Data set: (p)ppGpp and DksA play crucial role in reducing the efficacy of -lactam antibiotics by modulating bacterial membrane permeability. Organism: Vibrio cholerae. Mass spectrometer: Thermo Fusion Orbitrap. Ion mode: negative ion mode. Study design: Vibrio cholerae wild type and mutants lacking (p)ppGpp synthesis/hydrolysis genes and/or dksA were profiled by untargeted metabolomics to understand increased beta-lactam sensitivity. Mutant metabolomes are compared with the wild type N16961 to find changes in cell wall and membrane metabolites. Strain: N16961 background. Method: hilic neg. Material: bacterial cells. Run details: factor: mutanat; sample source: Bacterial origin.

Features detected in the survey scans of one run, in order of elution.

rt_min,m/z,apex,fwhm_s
2.38,256.822,6.2e3,28
2.41,302.899,2.8e4,25
2.41,318.873,2.7e4,25
2.41,329.110,2.2e4,11
2.41,268.920,1.8e4,27
2.41,322.868,1.5e4,23
2.41,213.889,1.2e4,12
2.41,286.925,1.0e4,25
2.41,253.827,7.9e3,21
2.41,507.937,7.6e3,34
2.41,244.941,7.4e3,23
2.41,215.886,6.9e3,12
2.41,197.155,4.3e3,20
2.44,125.001,1.7e4,11
2.44,232.976,1.6e4,39
2.44,261.893,8.8e3,34
2.44,147.030,7.8e3,18
2.44,509.579,6.3e3,32
2.44,89.014,6.3e3,7
2.44,414.127,6.3e3,7
2.44,126.998,6.2e3,11
2.44,343.742,4.9e3,23
2.44,970.136,4.3e3,14
2.47,164.954,4.3e4,12
2.47,146.983,4.3e4,14
2.47,172.986,4.2e4,12
2.47,280.042,3.4e4,25
2.47,325.079,2.8e4,12
2.47,263.019,2.8e4,16
2.47,195.087,2.4e4,21
2.47,71.014,2.3e4,39
2.47,171.027,2.0e4,11
2.47,240.065,2.0e4,27
2.47,187.042,1.5e4,9
2.47,148.980,1.5e4,14
2.47,201.026,1.5e4,41
2.47,310.822,1.4e4,11
2.47,312.819,1.4e4,11
2.47,244.968,8.2e3,9
2.47,380.889,8.0e3,163
